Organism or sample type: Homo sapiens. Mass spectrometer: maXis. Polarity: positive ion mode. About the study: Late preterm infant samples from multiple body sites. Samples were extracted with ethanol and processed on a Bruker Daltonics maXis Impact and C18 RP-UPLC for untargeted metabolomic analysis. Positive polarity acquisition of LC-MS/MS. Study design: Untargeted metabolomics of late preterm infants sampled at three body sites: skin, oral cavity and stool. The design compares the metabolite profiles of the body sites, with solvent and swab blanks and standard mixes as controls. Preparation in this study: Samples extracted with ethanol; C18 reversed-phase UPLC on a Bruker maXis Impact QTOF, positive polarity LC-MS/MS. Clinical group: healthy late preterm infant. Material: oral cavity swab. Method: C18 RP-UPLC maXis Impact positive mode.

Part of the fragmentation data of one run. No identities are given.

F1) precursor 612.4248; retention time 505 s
> 40 %:
612.4268
≤ 10 %:
117.0925 175.1360 179.0708 180.9937 259.0374 269.1402 315.1019 389.1768 447.3052 543.2416 561.2598 609.3414 609.4144

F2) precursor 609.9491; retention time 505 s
> 40 %:
117.0919 175.1366 180.9940 209.0606 215.1306 389.2530 447.3042 505.3427 607.4234
10–40 %:
199.0061 233.1771 409.1288 563.3858 606.4685

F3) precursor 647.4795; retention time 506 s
> 40 %:
337.1102 647.4822
10–40 %:
338.1140
≤ 10 %:
519.2642 645.3573 645.4520

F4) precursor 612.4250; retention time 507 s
> 40 %:
612.4255
≤ 10 %:
117.0909 259.0389 269.1422 315.1011 317.1760 389.2616 447.2971 505.3403 563.3865 609.3640 609.4119 609.9155 610.4479

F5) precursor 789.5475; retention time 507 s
> 40 %:
184.0766 789.5471
≤ 10 %:
185.0791 309.2846 310.2883 311.2911 337.1120 365.1454 445.2425 475.3318 551.3268 552.3284 605.5629 786.6098

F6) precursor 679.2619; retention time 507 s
> 40 %:
337.1100 365.1431
10–40 %:
366.1449
≤ 10 %:
309.2858 338.1143 367.1517 677.4603

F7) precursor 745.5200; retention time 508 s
> 40 %:
745.5197
≤ 10 %:
184.0757 309.2860 310.2886 311.2904 743.5128

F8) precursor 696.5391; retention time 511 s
> 40 %:
309.2842
10–40 %:
310.2883
≤ 10 %:
89.0627 133.0872 177.1140 311.2921 679.5111 696.5460

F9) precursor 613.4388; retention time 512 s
> 40 %:
613.4396
10–40 %:
611.4169
≤ 10 %:
309.2824 310.2890 311.2884 317.1772 611.9189

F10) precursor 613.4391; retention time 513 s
> 40 %:
613.4393
10–40 %:
611.4177 611.9199
≤ 10 %:
309.2867 310.2893 311.2919 317.1786

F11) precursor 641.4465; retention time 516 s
> 40 %:
641.4461
≤ 10 %:
117.0926 157.1059 175.1333 297.2839 325.2050 337.1091 338.1111 389.2567 447.3026 505.3385 563.3858 621.4280 639.4272

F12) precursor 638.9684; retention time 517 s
> 40 %:
117.0924 175.1362 325.2040 337.1091
10–40 %:
157.1263 233.1778 313.2021 326.2093 338.1140 389.2583 447.3026 505.3394 563.3818 621.4241

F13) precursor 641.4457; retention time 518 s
> 40 %:
641.4457
≤ 10 %:
117.0935 175.1357 313.1996 325.2037 331.2137 337.1088 389.2569 447.2974 505.3413 563.3826 621.4306 639.3890 639.4304

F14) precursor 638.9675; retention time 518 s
> 40 %:
117.0927 175.1372 325.2033 337.1120 389.2559 447.2991
10–40 %:
157.1057 233.1776 326.2055 331.2127 338.1174 505.3406 563.3823 621.4256

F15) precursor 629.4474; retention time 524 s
> 40 %:
115.0774
10–40 %:
116.0796 117.0926 267.0186 311.1863 329.1994 387.2426 445.2838 503.3275 561.3735 626.4194 627.4503
≤ 10 %:
156.0997 173.1187

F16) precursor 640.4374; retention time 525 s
> 40 %:
640.4378
10–40 %:
325.2049 337.1115
≤ 10 %:
115.0765 116.0808 305.1605 326.2058 338.1106 387.2391 563.3799 621.4257 637.4424 637.5046 638.4464

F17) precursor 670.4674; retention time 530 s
> 40 %:
670.4667
≤ 10 %:
117.0926 157.1048 175.1368 186.1284 233.1769 325.2030 331.2138 365.1429 389.2576 447.2998 505.3403 563.3870 667.5225

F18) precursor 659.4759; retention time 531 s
> 40 %:
117.0929 175.1359 389.2571 447.2990 505.3429 563.3856
10–40 %:
115.0767 157.1059 157.1241 186.1289 233.1792 331.2140 371.2484 621.4294

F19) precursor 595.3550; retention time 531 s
> 40 %:
593.3381 595.3549
10–40 %:
537.2786 539.2889
≤ 10 %:
199.1366 465.2181 481.2169 493.2743 519.2682 538.2757 540.2914 592.3695 592.4305 593.4140

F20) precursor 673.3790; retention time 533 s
> 40 %:
670.4673 670.9693
10–40 %:
407.2108 669.9616 671.4706 673.3785
≤ 10 %:
408.2130 669.4572

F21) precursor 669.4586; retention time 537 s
> 40 %:
669.4580
≤ 10 %:
115.0761 169.0143 179.0015 197.0106 215.0231 325.2029 365.1414 447.2997 459.3272 666.5092 667.3945 667.4481 667.5143

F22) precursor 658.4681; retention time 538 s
> 40 %:
115.0768 655.4457 655.9430
10–40 %:
97.0666 117.0915 311.1877 329.2016 387.2424 445.2824 503.3277 656.4503 656.9404
≤ 10 %:
173.1194 231.1608

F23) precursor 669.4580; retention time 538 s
> 40 %:
669.4584
10–40 %:
365.1421
≤ 10 %:
115.0764 169.0152 178.9990 187.0246 197.0101 215.0217 271.0807 325.2032 667.0878 667.4163 667.4675 667.5210

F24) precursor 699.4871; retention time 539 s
> 40 %:
699.4873
≤ 10 %:
117.0930 175.1362 186.1270 233.1767 311.2998 339.2934 389.2574 447.2988 505.3414 563.3883 621.4268 679.4716 697.4660

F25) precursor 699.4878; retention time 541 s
> 40 %:
699.4871
≤ 10 %:
99.0819 117.0920 157.1074 175.1354 186.1257 233.1778 339.2938 389.2557 447.2991 505.3407 563.3831 621.4278 679.4697

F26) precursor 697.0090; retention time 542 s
> 40 %:
117.0926 175.1344 389.2564 447.3003 505.3436 563.3854 621.4240
10–40 %:
115.0767 157.1056 186.1258 233.1774 331.2132 679.4697 695.4741

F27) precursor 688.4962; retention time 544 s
> 40 %:
115.0766 117.0923 175.1350 389.2567 447.3002 505.3405 563.3840 621.4240 679.4712
10–40 %:
157.1058 157.1236 233.1793 313.2013 331.2131

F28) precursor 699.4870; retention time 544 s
> 40 %:
699.4866
≤ 10 %:
115.0763 117.0927 157.1064 175.1352 186.1271 233.1781 331.2142 389.2569 447.2982 505.3400 563.3839 621.4236 679.4693

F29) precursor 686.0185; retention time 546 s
> 40 %:
115.0764 117.0907 175.1354 389.2592
10–40 %:
157.1233 233.1755 331.2143 387.2421 445.2834 447.2973 505.3419 563.3812 621.4264 679.4689

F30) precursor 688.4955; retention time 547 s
> 40 %:
115.0771
10–40 %:
117.0920 175.1342 233.1775 329.1949 387.2401 389.2560 445.2832 447.2975 503.3234 505.3378 561.3697 563.3830 679.4708
